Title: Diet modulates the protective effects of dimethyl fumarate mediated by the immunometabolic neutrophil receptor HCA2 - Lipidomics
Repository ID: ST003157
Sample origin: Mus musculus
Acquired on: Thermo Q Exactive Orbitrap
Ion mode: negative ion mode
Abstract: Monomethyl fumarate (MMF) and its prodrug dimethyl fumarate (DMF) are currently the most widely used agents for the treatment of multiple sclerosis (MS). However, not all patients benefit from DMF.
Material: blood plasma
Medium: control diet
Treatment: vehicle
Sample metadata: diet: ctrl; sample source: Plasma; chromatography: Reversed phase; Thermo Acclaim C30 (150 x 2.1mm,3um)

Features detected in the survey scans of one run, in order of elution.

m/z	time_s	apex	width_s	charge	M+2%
890.592	566	3.7e5	13	1	-
873.555	566	3.4e5	32	-	-
1764.082	566	3.0e5	13	1	-
932.565	566	2.9e5	13	-	-
895.550	566	1.7e5	13	-	-
2547.654	566	1.7e5	13	-	-
1746.108	566	1.5e5	16	-	-
1652.102	566	1.3e5	13	-	-
834.528	568	5.7e5	12	-	-
701.560	568	3.3e5	13	-	-
2407.717	568	2.3e5	9	-	-
2474.697	568	1.5e5	16	-	-
920.565	572	7.0e5	30	1	-
787.576	572	5.1e5	14	-	-
1717.154	572	3.6e5	30	1	-
808.542	572	2.3e5	25	-	-
2543.668	572	1.2e5	34	-	-
2459.738	575	6.1e5	11	-	-
2396.711	575	5.3e5	18	1	51
841.631	575	5.1e5	14	-	-
776.561	575	4.4e5	11	-	-
2445.722	575	4.2e5	14	-	-
1580.171	575	3.1e5	14	-	-
1674.164	575	2.9e5	18	1	-
2465.704	575	2.2e5	25	1	-
1662.171	575	2.0e5	30	1	-
2500.701	575	1.9e5	25	1	-
2434.740	575	1.8e5	21	-	-
2420.706	575	1.7e5	14	-	-
2495.674	575	1.6e5	26	-	-
2565.659	575	1.6e5	30	-	-
988.552	575	1.4e5	34	-	-
2452.693	579	6.8e5	14	1	102
2577.647	579	6.3e5	14	1	-
730.541	579	5.4e5	17	1	-
2489.708	579	4.6e5	17	1	103
1761.117	579	4.3e5	21	1	95
2615.669	579	4.1e5	18	-	-
2552.666	579	3.8e5	12	1	-
2476.697	579	3.7e5	27	1	103
2660.656	579	3.3e5	18	-	-
1704.146	579	3.1e5	17	1	-
1711.099	579	3.0e5	21	1	-
2448.732	579	3.0e5	14	-	-
2530.657	579	2.8e5	21	1	72
2365.753	579	2.7e5	14	-	-
2426.689	579	2.5e5	23	1	90
2523.665	579	2.4e5	26	-	-
2602.656	579	2.2e5	18	1	-
2513.698	579	1.9e5	14	-	-
2541.684	579	1.8e5	14	-	-
905.610	579	1.6e5	21	-	-
2611.661	579	1.1e5	25	-	-
1862.071	583	5.4e5	14	1	58
2682.640	583	3.2e5	14	1	-
967.552	583	3.1e5	21	-	-
2647.645	583	3.0e5	18	-	-
1719.152	583	2.8e5	28	1	-
2545.674	583	2.2e5	25	-	-
2562.667	583	2.2e5	18	1	-
2589.665	583	2.1e5	14	-	-
2568.674	583	2.1e5	21	-	-
1842.118	583	1.9e5	28	-	-
1230.551	583	1.6e5	17	-	-
2519.677	583	1.5e5	37	1	-
2613.661	583	1.2e5	28	-	-
814.501	586	6.2e5	14	-	-
1805.103	586	5.2e5	18	1	55
1089.515	586	4.7e5	17	1	-
750.546	586	4.3e5	17	1	-
899.567	586	3.3e5	13	-	-
1873.089	586	2.5e5	13	1	-
808.512	586	2.3e5	20	-	-
1832.122	586	1.6e5	17	-	-
1748.110	589	5.7e5	17	1	74
1658.134	589	4.2e5	17	1	-
1601.158	589	2.3e5	10	-	-
878.554	589	2.0e5	17	-	-
1818.111	589	1.6e5	16	-	-
2533.680	589	1.5e5	33	1	-
1616.169	589	1.3e5	13	-	-
1780.094	589	1.1e5	25	-	-
1724.111	593	4.7e5	10	1	89
1713.114	593	4.2e5	21	1	-
990.568	593	4.0e5	47	-	-
1781.101	593	3.5e5	16	1	-
1683.142	593	3.0e5	27	-	-
1770.089	593	2.9e5	13	-	-
1626.166	593	2.3e5	13	-	-
791.608	593	2.3e5	14	-	-
808.551	593	2.2e5	16	-	-
1692.144	593	2.0e5	13	-	-
1839.080	593	2.0e5	10	-	-
1793.106	593	1.9e5	16	-	-
1849.084	593	1.8e5	14	-	-
1701.118	593	1.6e5	14	-	-
1619.108	593	1.6e5	14	1	-
946.533	593	1.2e5	14	-	-
1687.094	593	9.4e4	14	-	-
1886.103	593	8.5e4	22	-	-
1032.540	596	4.4e5	35	-	-
976.552	596	3.7e5	16	1	-
1133.501	596	3.2e5	13	1	-
919.618	596	2.1e5	14	-	-
1044.540	596	2.1e5	16	-	-
1112.529	596	1.1e5	13	-	-
1202.494	596	8.7e4	13	-	-
708.548	599	4.1e5	13	-	-
845.529	599	3.4e5	13	-	-
1100.527	599	2.4e5	29	1	-
1002.571	599	1.2e5	16	-	-
836.544	599	9.1e4	16	-	-
1236.502	599	6.6e4	19	-	-
816.518	603	4.2e5	23	-	-
762.567	603	3.7e5	29	-	-
916.534	603	2.9e5	15	1	-
938.536	603	2.5e5	32	1	-
832.514	603	2.1e5	16	1	-
884.505	603	1.9e5	19	-	-
1006.525	603	1.7e5	29	1	-
1168.516	603	1.3e5	23	1	-
1074.511	603	1.1e5	19	-	-
873.551	605	2.1e5	16	-	-
948.557	609	6.4e5	13	1	16
1088.527	609	4.7e5	15	-	-
1016.543	609	3.7e5	13	1	-
726.547	609	3.6e5	19	1	-
1084.528	609	2.0e5	13	1	-
1736.131	609	1.7e5	29	-	-
1034.552	609	1.2e5	26	-	-
826.599	609	1.1e5	15	-	-
1642.132	609	9.0e4	12	-	-
1929.087	609	8.5e4	19	-	-
1779.100	609	7.1e4	19	-	-
766.540	611	5.3e5	23	1	-
974.573	611	4.5e5	12	1	-
1588.159	611	3.7e5	12	1	-
806.539	611	3.4e5	12	1	-
1584.161	611	3.3e5	13	-	-
1656.145	611	3.3e5	15	1	-
1042.561	611	2.9e5	12	-	-
1600.159	611	2.6e5	15	1	-
786.532	611	2.5e5	12	-	-
1156.515	611	2.4e5	13	-	-
1668.147	611	2.2e5	15	-	-
1695.162	611	1.8e5	23	-	-
1627.177	611	1.8e5	12	-	-
1792.119	611	1.8e5	13	-	-
978.567	611	1.7e5	15	-	-
763.570	611	1.7e5	25	-	-
1747.161	611	1.7e5	17	-	-
833.566	611	1.7e5	10	1	-
1596.157	611	1.6e5	15	-	-
790.540	611	1.5e5	24	-	-
966.562	611	1.5e5	32	-	-
1762.149	611	1.3e5	10	-	-
1224.501	611	1.2e5	13	1	-
1815.148	611	1.2e5	17	-	-
834.526	611	9.5e4	13	-	-
1860.107	611	9.2e4	13	-	-
1102.537	611	8.3e4	13	-	-
293.176	615	5.2e5	17	-	-
910.580	615	3.2e5	16	1	-
782.572	615	2.8e5	31	1	-
991.572	615	2.5e5	32	-	-
817.521	615	1.9e5	23	-	-
776.539	615	1.1e5	31	-	-
1532.104	615	8.2e4	12	-	-
774.532	618	6.2e5	22	-	-
752.525	618	5.7e5	14	-	-
1150.542	618	5.5e5	20	1	-
1718.160	618	5.0e5	11	1	58
1786.144	618	3.2e5	14	1	58
808.550	618	3.1e5	25	1	-
1756.173	618	2.7e5	14	1	71
1648.186	618	2.2e5	14	-	-
1733.152	618	1.6e5	19	-	-
1800.142	618	1.5e5	19	-	-
922.619	622	6.5e5	16	1	-
1716.197	622	6.1e5	14	-	-
1662.169	622	5.5e5	14	1	-
361.163	622	4.5e5	80	-	-
1688.185	622	4.0e5	18	1	-
895.579	622	3.8e5	14	-	-
1731.160	622	3.2e5	10	-	-
936.551	622	2.9e5	14	-	-
1745.169	622	2.6e5	14	1	-
1676.189	622	2.4e5	14	-	-
1637.156	622	1.6e5	35	-	-
1772.139	622	1.6e5	17	1	-
1857.125	622	1.5e5	20	1	-
864.613	625	6.9e5	25	1	-
955.554	625	6.5e5	16	-	-
1748.129	625	5.8e5	18	1	-
1677.183	625	5.0e5	19	1	59
1622.173	625	4.6e5	11	1	-
773.535	625	4.2e5	18	-	-
1789.145	625	3.3e5	14	1	-
1704.150	625	2.2e5	18	-	-
543.442	625	1.8e5	16	-	-
